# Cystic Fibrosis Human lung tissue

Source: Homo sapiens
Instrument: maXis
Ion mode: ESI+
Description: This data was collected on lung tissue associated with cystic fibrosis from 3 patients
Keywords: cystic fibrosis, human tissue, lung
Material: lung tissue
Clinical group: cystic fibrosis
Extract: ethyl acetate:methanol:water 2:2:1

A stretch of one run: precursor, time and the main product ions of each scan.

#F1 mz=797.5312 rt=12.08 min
146.982   12; 184.074   100; 185.080   10;
195.008   3; 339.288   11; 340.296   9;
341.298   3; 361.273   9; 577.517   3;
606.552   4; 654.554   3; 756.543   7;
757.554   5; 760.587   11; 761.586   4;
782.563   7; 783.571   4; 784.593   3;
794.506   4; 794.602   16; 795.611   11;
797.527   4

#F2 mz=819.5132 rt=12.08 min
124.998   7; 146.980   14; 184.074   100;
185.076   12; 195.007   20; 339.292   34;
340.292   38; 341.296   16; 361.275   32;
362.272   18; 363.274   13; 383.261   7;
459.245   19; 481.234   37; 756.549   11;
760.583   18; 783.570   7; 815.683   11;
816.506   7; 816.703   12; 817.491   8;
819.513   49

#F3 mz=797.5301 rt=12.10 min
104.105   4; 146.981   12; 184.073   100;
185.075   5; 265.256   4; 339.289   21;
340.290   7; 361.273   13; 362.272   3;
605.544   3; 650.518   4; 756.556   9;
757.555   4; 760.580   10; 761.578   6;
782.568   5; 783.565   5; 793.503   4;
794.510   4; 794.601   19; 795.601   14;
797.522   8

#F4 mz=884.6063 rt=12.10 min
184.073   5; 265.256   4; 283.020   14;
284.024   8; 599.502   5; 601.520   5;
603.529   4; 625.509   3; 782.571   6;
881.505   4; 884.608   100

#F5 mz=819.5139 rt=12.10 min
125.002   11; 146.981   15; 184.073   100;
195.005   9; 339.289   34; 340.293   23;
341.297   10; 361.274   15; 362.278   19;
363.277   14; 459.249   35; 463.221   8;
481.231   32; 482.239   10; 760.578   17;
782.570   14; 783.566   9; 815.714   12;
816.628   8; 817.484   11; 817.569   10;
819.516   77

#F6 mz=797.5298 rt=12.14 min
125.000   6; 146.980   12; 184.073   100;
185.077   10; 195.004   9; 337.271   18;
338.275   6; 339.289   28; 340.292   5;
361.270   8; 457.229   9; 459.247   9;
573.486   5; 649.516   6; 757.548   6;
760.584   6; 782.565   10; 793.503   6;
794.603   17; 795.514   32; 795.610   19;
797.522   8

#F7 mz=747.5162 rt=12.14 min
124.999   4; 146.981   13; 184.073   100;
185.078   10; 311.255   7; 312.262   7;
313.275   8; 337.273   8; 339.290   13;
340.295   4; 361.280   6; 478.322   4;
551.504   5; 573.486   6; 603.535   6;
604.541   8; 734.568   36; 735.573   12;
744.588   14; 745.585   9

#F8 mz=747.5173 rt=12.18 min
146.981   18; 184.073   100; 185.075   6;
311.255   12; 313.281   10; 337.275   20;
338.275   6; 339.293   14; 551.508   14;
573.494   8; 603.538   4; 604.534   5;
711.495   5; 734.567   40; 735.570   14;
744.527   7; 744.581   20; 745.492   5;
745.588   9

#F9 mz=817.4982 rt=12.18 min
135.115   10; 184.074   100; 185.078   14;
195.006   5; 313.274   11; 339.289   27;
341.304   8; 361.274   13; 363.289   11;
387.295   8; 461.207   16; 463.216   12;
625.512   6; 629.547   9; 630.564   8;
760.587   14; 782.564   11; 783.564   6;
813.608   7; 813.671   11; 815.702   13;
817.494   35

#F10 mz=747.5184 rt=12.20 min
124.998   6; 146.982   15; 184.074   100;
185.078   7; 311.260   11; 313.273   18;
337.271   20; 339.292   6; 392.292   4;
551.505   8; 561.489   10; 573.479   5;
574.492   4; 603.525   13; 604.542   10;
711.500   9; 734.568   29; 735.580   20;
744.584   13; 745.593   16

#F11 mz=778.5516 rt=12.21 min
109.096   5; 123.114   5; 146.982   62;
147.988   8; 184.073   100; 265.252   5;
337.277   5; 339.290   5; 340.290   7;
387.287   8; 389.299   4; 467.252   7;
577.519   25; 587.503   10; 599.498   18;
723.490   13; 756.553   6; 760.567   5;
774.538   5; 775.558   8; 776.521   5;
778.542   15

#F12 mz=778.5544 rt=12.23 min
125.001   6; 146.981   38; 184.073   100;
185.076   9; 195.005   5; 239.237   5;
338.276   4; 361.273   5; 387.291   7;
441.235   4; 467.247   5; 577.516   18;
578.516   4; 587.507   4; 588.506   5;
593.452   5; 599.500   22; 723.485   10;
756.555   5; 775.544   6; 776.539   4;
778.559   10

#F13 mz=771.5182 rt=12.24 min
125.001   5; 146.982   24; 184.074   100;
185.076   6; 186.078   2; 337.273   6;
338.275   2; 339.289   6; 433.229   2;
577.514   4; 599.502   10; 600.504   6;
723.495   4; 756.548   11; 757.551   5;
760.585   16; 761.581   7; 768.584   2;
769.579   2

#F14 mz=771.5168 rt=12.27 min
125.000   4; 146.981   19; 184.074   100;
185.075   8; 186.079   3; 313.274   4;
337.271   4; 339.286   6; 573.483   2;
577.517   4; 599.506   9; 600.505   5;
629.543   3; 723.497   3; 724.503   2;
756.549   9; 757.558   5; 760.584   22;
761.588   11; 762.599   3; 768.595   6;
769.500   4

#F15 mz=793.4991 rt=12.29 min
146.982   11; 161.132   4; 184.073   100;
185.076   8; 195.002   30; 313.275   9;
335.255   6; 337.274   24; 338.275   7;
339.288   28; 340.296   4; 341.305   5;
363.293   4; 599.503   6; 600.507   24;
601.510   19; 621.481   5; 734.565   8;
756.552   5; 760.577   5; 782.569   6;
793.500   32

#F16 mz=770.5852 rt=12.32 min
121.102   4; 146.983   23; 184.074   100;
185.077   6; 195.004   12; 332.294   3;
339.296   5; 577.517   5; 578.527   7;
599.501   10; 629.551   7; 630.560   5;
723.500   5; 734.563   3; 756.547   9;
757.557   5; 760.585   26; 761.590   16;
762.600   5; 767.478   3; 767.548   4;
768.589   11

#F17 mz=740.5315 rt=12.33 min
95.085   3; 109.100   3; 123.117   4;
135.117   4; 149.128   3; 184.073   44;
185.074   15; 186.078   14; 195.002   14;
237.222   4; 239.235   6; 311.257   6;
313.272   5; 314.270   3; 549.487   100;
550.494   45; 551.494   10; 597.488   5;
598.495   3; 603.540   3; 736.576   18;
737.581   12

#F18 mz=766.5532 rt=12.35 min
95.085   3; 124.999   7; 146.982   6;
184.073   100; 185.076   24; 186.078   15;
195.003   16; 198.975   7; 237.221   4;
265.251   6; 575.504   91; 576.508   45;
577.510   11; 578.513   3; 629.547   4;
700.494   3; 747.501   3; 756.552   7;
762.591   35; 763.597   21; 764.599   7;
766.559   4

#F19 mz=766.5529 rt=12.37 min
111.116   3; 123.115   3; 125.001   4;
135.116   4; 149.132   3; 163.147   3;
184.073   83; 185.075   16; 186.077   10;
195.003   16; 263.239   4; 311.259   3;
337.272   4; 339.291   3; 575.501   100;
576.506   45; 577.508   18; 756.553   5;
757.551   5; 762.590   32; 763.595   17;
764.594   4

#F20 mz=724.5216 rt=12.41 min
164.007   5; 184.073   100; 279.266   6;
339.286   8; 537.480   8; 549.489   8;
681.491   6; 720.548   6; 724.518   33

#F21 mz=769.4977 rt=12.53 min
146.981   25; 184.073   100; 185.077   8;
195.002   22; 313.272   58; 314.276   13;
339.288   40; 340.293   28; 341.299   6;
433.228   6; 459.249   9; 576.508   14;
577.512   12; 578.517   8; 599.501   6;
629.548   6; 756.550   17; 760.583   29;
761.582   16; 766.571   9; 767.577   7;
769.499   28

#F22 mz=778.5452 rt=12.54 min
124.996   3; 146.982   27; 184.073   100;
185.076   2; 247.242   2; 337.277   2;
339.289   23; 340.294   8; 341.291   4;
445.264   2; 577.514   10; 593.451   4;
599.495   11; 600.503   2; 639.553   3;
717.457   3; 723.495   7; 776.518   17

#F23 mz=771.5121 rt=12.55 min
120.965   8; 146.980   27; 184.073   100;
185.076   6; 195.002   26; 196.004   6;
313.269   13; 314.276   11; 339.288   28;
433.234   7; 459.250   7; 577.512   8;
599.505   9; 629.541   8; 630.559   6;
756.546   16; 757.557   8; 760.581   32;
761.590   17; 769.498   20; 769.591   7;
771.510   20

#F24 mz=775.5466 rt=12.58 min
111.118   6; 146.981   17; 184.072   100;
185.080   8; 313.273   6; 339.288   98;
340.292   14; 361.286   7; 577.515   6;
578.512   7; 594.444   7; 599.493   7;
600.514   6; 601.517   10; 760.590   20;
761.591   17; 762.599   7; 771.512   16;
771.595   6; 772.525   11; 772.593   11;
773.524   7

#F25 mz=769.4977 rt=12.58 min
146.982   19; 184.072   100; 185.076   11;
195.003   19; 313.274   32; 314.274   16;
339.289   45; 340.293   18; 433.232   10;
459.249   8; 467.259   5; 575.507   8;
576.501   7; 578.521   6; 599.511   6;
629.557   7; 700.477   6; 756.551   8;
757.551   6; 760.579   20; 761.586   10;
769.497   10

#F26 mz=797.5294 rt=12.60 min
120.967   8; 124.999   5; 146.981   7;
184.074   100; 185.076   6; 195.003   20;
247.248   4; 339.290   63; 340.291   38;
341.294   5; 361.271   4; 441.240   5;
459.247   17; 460.253   5; 782.559   8;
783.570   4; 793.489   5; 794.506   7;
794.606   15; 795.512   18; 795.610   10;
797.530   38

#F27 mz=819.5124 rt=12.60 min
142.949   6; 146.981   8; 176.998   7;
184.073   100; 198.974   22; 216.985   7;
341.305   8; 361.274   8; 463.223   8;
481.232   16; 577.510   7; 599.490   7;
627.534   6; 760.584   20; 761.593   12;
782.565   11; 783.576   7; 815.486   7;
815.696   9; 816.613   7; 817.496   17;
819.517   38

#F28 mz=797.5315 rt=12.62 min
120.967   9; 146.981   12; 184.074   100;
185.076   9; 195.003   21; 196.006   6;
339.289   69; 340.294   44; 341.297   17;
342.305   6; 437.201   9; 459.252   49;
460.253   15; 727.499   6; 782.571   6;
783.581   7; 793.500   7; 794.510   9;
794.611   24; 795.517   38; 795.622   24;
797.534   65

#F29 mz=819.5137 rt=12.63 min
146.983   13; 184.074   100; 185.076   16;
198.974   14; 341.305   12; 361.275   19;
362.286   8; 363.292   9; 365.308   6;
463.222   23; 599.504   7; 627.540   8;
756.546   10; 760.587   12; 763.522   8;
765.522   6; 782.566   12; 783.586   7;
816.577   6; 816.710   9; 817.501   14;
819.512   67

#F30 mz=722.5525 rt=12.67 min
146.981   7; 184.074   16; 313.271   14;
441.236   6; 521.452   6; 537.474   6;
543.430   6; 588.514   6; 720.553   12;
722.554   100

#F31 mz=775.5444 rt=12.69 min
124.999   8; 135.117   4; 146.984   10;
184.073   66; 185.075   6; 247.231   5;
339.289   100; 340.291   23; 433.232   5;
434.235   5; 577.516   5; 589.521   4;
593.464   4; 603.547   5; 604.538   4;
724.489   4; 760.576   12; 761.576   10;
762.586   6; 771.512   4; 772.518   18;
773.549   6

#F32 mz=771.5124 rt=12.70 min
146.982   13; 184.073   100; 185.075   6;
195.001   8; 313.270   8; 314.277   7;
339.288   29; 340.292   4; 433.233   7;
434.232   3; 459.246   6; 577.515   5;
578.521   4; 600.505   3; 756.553   8;
757.546   5; 760.582   21; 761.588   10;
762.587   6; 768.583   5; 769.490   5;
771.513   17

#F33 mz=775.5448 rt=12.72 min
124.999   6; 135.119   5; 146.979   7;
149.132   5; 184.072   100; 185.072   10;
186.077   5; 265.251   6; 313.276   9;
339.288   89; 340.291   27; 371.097   7;
433.235   10; 577.516   5; 591.544   7;
760.581   16; 761.584   12; 762.587   8;
771.523   19; 772.520   16; 772.589   10;
773.525   9

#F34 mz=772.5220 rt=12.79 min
125.001   5; 146.982   30; 184.073   100;
185.077   10; 195.001   7; 313.279   9;
337.271   10; 339.289   42; 340.291   8;
433.234   8; 459.245   7; 467.250   6;
577.511   7; 629.547   11; 723.489   5;
756.556   8; 757.554   10; 760.578   27;
761.591   9; 762.584   9; 770.600   15;
772.532   12

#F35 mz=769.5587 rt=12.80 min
146.980   16; 184.073   100; 195.000   14;
313.274   27; 314.277   14; 339.287   35;
340.294   16; 389.303   8; 433.238   8;
441.242   8; 459.251   11; 573.481   8;
577.509   11; 599.498   8; 713.512   8;
714.526   7; 723.494   13; 756.553   20;
757.559   13; 760.581   26; 761.588   13;
766.573   8

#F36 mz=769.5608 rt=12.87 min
146.981   16; 184.074   100; 185.079   8;
195.005   8; 313.273   13; 314.278   5;
339.289   14; 341.297   5; 433.235   4;
577.516   20; 578.515   13; 599.499   12;
600.500   7; 629.556   5; 723.492   6;
724.507   4; 756.551   12; 757.548   8;
760.585   24; 761.585   6; 762.599   4;
766.579   8

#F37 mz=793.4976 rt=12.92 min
146.982   9; 184.074   100; 185.076   9;
195.004   10; 198.973   63; 337.274   13;
339.289   67; 340.296   9; 341.303   17;
459.252   7; 511.243   6; 515.283   9;
601.516   6; 602.521   7; 603.535   20;
604.544   11; 726.505   7; 734.589   7;
740.517   8; 761.589   11; 782.573   18;
793.498   62

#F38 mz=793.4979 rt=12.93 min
124.998   7; 146.982   22; 184.074   100;
185.078   17; 186.083   8; 195.005   8;
198.975   77; 216.985   10; 265.255   9;
339.289   47; 340.292   15; 341.306   10;
459.249   10; 599.505   7; 603.534   41;
604.542   17; 605.544   10; 760.579   9;
782.561   19; 783.567   8; 790.577   8;
793.497   92

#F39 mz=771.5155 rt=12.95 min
146.981   10; 184.073   53; 185.077   4;
195.003   100; 196.006   11; 198.976   5;
239.235   4; 265.249   5; 339.290   5;
577.521   23; 578.524   53; 579.527   25;
580.527   7; 599.498   5; 600.498   5;
756.551   7; 760.580   11; 761.584   5;
768.483   6; 768.579   5; 769.588   5;
771.512   89

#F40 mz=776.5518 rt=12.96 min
125.000   5; 146.982   3; 176.989   2;
184.073   100; 185.075   6; 195.001   16;
197.007   2; 339.288   3; 340.294   2;
589.509   3; 603.524   2; 604.539   3;
772.518   10; 773.521   9; 774.554   5;
776.541   4

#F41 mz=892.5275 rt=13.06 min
146.983   92; 184.074   21; 198.974   23;
252.267   9; 264.269   100; 265.270   15;
282.280   17; 283.279   9; 548.537   11;
549.540   9; 551.502   16; 552.504   11;
570.462   9; 573.485   20; 574.489   8;
645.484   20; 697.478   11; 753.523   9;
756.556   15; 757.558   12; 820.522   11;
821.522   9

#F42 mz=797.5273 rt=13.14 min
146.981   21; 184.073   100; 185.072   9;
195.003   85; 198.974   28; 265.253   9;
441.237   8; 603.532   14; 604.536   42;
605.540   28; 606.535   10; 619.461   9;
655.559   8; 760.574   8; 782.566   18;
783.558   12; 793.485   36; 794.496   35;
794.600   11; 795.498   18; 795.598   7;
797.530   80

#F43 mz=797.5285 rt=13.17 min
125.002   8; 146.982   24; 184.072   91;
185.078   11; 195.003   81; 196.002   8;
198.972   33; 340.288   7; 441.233   8;
603.533   18; 604.537   36; 605.540   21;
606.548   14; 619.456   7; 782.575   11;
783.570   14; 793.496   17; 794.497   20;
794.602   12; 795.493   11; 795.608   18;
797.526   100

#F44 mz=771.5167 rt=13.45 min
123.117   7; 146.983   21; 158.964   9;
176.990   12; 184.074   100; 185.074   6;
195.003   93; 313.275   10; 339.288   8;
430.916   7; 577.520   23; 578.522   27;
579.524   15; 580.516   8; 599.500   10;
603.538   10; 756.545   21; 757.567   10;
760.583   12; 762.585   7; 769.577   7;
771.516   72

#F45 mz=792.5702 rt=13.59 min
109.104   8; 135.114   5; 146.982   9;
167.979   16; 184.073   59; 185.077   20;
185.989   9; 198.975   11; 265.255   10;
339.288   36; 340.300   7; 341.301   14;
603.535   100; 604.538   35; 605.537   15;
749.454   7; 788.518   6; 788.605   20;
789.602   8; 789.625   6; 790.555   6;
790.626   5

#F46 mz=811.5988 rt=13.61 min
146.980   14; 184.073   100; 185.078   18;
186.080   4; 247.239   2; 265.250   2;
603.537   3; 625.518   5; 626.515   3;
807.572   13; 808.582   27; 809.578   13;
811.597   14

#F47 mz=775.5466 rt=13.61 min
135.117   8; 146.981   21; 184.072   100;
195.004   17; 339.291   18; 341.300   6;
385.275   17; 387.290   9; 595.463   6;
596.479   5; 603.526   10; 633.524   6;
719.466   8; 763.522   5; 771.515   24;
772.520   19; 773.525   7

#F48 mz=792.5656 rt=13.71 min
120.966   10; 135.118   15; 146.980   16;
164.008   16; 167.978   19; 184.072   100;
265.253   9; 339.289   78; 340.293   15;
341.306   26; 603.532   100; 604.537   39;
605.550   18; 648.508   10; 778.548   10;
782.558   19; 783.574   12; 788.521   30;
788.612   10; 789.526   40; 789.606   12;
790.521   12

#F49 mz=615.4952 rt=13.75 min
313.277   5; 337.265   6; 615.495   100

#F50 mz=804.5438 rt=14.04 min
125.002   5; 146.981   17; 184.072   100;
185.081   8; 313.265   5; 603.545   6;
617.546   6; 619.469   6; 620.450   5;
625.516   11; 743.445   5; 778.522   5;
782.558   12; 801.687   8; 802.538   12;
804.539   10

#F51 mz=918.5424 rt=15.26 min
146.980   100; 577.516   50; 595.477   60;
916.538   70; 918.532   83

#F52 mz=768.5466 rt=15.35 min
104.110   5; 146.981   13; 167.980   5;
184.073   100; 185.074   11; 265.248   5;
339.284   6; 577.518   4; 595.467   12;
625.510   9; 626.516   5; 627.535   6;
725.559   6; 734.568   4; 753.522   4;
756.540   12; 757.530   5; 764.533   5;
765.539   15; 766.549   19

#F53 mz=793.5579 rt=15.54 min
146.980   5; 184.073   100; 185.078   9;
186.077   3; 542.494   3; 605.550   5;
606.559   2; 666.479   3; 667.489   3;
723.545   3; 725.550   4; 726.559   5;
745.472   3; 746.490   3; 779.522   3;
782.569   15; 783.566   5; 784.560   3;
789.601   2; 790.577   13; 791.573   10

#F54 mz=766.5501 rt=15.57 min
124.999   6; 135.116   3; 146.982   11;
167.977   4; 184.073   100; 185.077   9;
186.078   7; 203.176   4; 543.475   5;
621.473   4; 622.490   3; 625.512   6;
626.523   5; 725.552   7; 726.555   4;
730.542   3; 745.490   3; 752.507   3;
757.554   3; 762.587   12; 763.598   7;
764.556   10

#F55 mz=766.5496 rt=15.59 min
125.001   4; 146.982   8; 167.979   3;
184.073   100; 185.076   15; 185.990   3;
186.080   5; 542.483   4; 584.469   2;
621.492   3; 622.505   3; 625.519   4;
626.529   4; 725.448   3; 725.563   11;
734.548   3; 754.534   2; 756.561   5;
762.589   9; 763.590   7; 764.533   6;
764.566   10

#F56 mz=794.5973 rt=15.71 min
125.000   3; 146.981   9; 184.073   100;
185.076   6; 605.545   3; 621.482   4;
622.483   3; 725.548   5; 745.471   2;
782.568   16; 783.568   9; 786.607   3;
790.578   3; 791.570   3; 792.586   9;
794.592   8

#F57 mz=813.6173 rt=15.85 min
124.998   3; 146.983   4; 184.073   100;
185.076   12; 186.078   3; 756.571   2;
804.549   3; 809.575   19; 810.594   21;
811.594   11; 813.613   7

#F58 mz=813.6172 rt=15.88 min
124.999   3; 146.982   4; 184.073   100;
185.076   14; 186.078   5; 809.583   21;
810.588   17; 811.594   7; 813.620   6

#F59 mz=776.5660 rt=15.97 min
120.963   5; 124.997   9; 146.983   7;
184.073   100; 387.287   6; 635.522   5;
636.536   4; 647.506   5; 719.457   5;
725.561   8; 772.526   8; 772.581   6;
773.535   6; 773.590   6; 776.570   14

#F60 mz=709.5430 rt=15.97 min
125.000   5; 184.074   100; 185.077   11;
186.076   2; 706.538   29; 707.540   21

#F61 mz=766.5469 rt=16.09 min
146.981   13; 164.012   6; 184.074   100;
185.076   10; 545.458   5; 621.476   6;
622.497   4; 623.498   5; 625.522   5;
648.520   6; 666.485   4; 669.448   7;
706.537   13; 725.545   5; 728.517   20;
729.522   9; 732.552   5; 745.478   5;
754.542   8; 762.589   5; 763.593   5;
764.521   7

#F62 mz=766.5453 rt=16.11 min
146.980   8; 184.073   100; 185.075   11;
545.450   7; 621.479   6; 625.515   6;
627.532   5; 647.512   3; 670.471   4;
706.534   9; 707.540   5; 725.558   4;
728.520   27; 729.522   8; 732.551   6;
733.553   4; 745.478   3; 755.550   4;
756.549   4; 762.587   5; 764.512   5;
766.552   8

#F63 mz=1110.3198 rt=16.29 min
146.980   14; 184.073   63; 571.466   7;
695.460   22; 696.466   11; 703.576   7;
706.539   18; 707.532   8; 725.555   10;
728.520   22; 729.528   13; 732.553   50;
733.556   35; 754.533   100; 755.542   31;
756.536   17; 757.551   10; 758.560   9;
759.586   7; 783.563   7; 1107.783   9;
1108.296   8
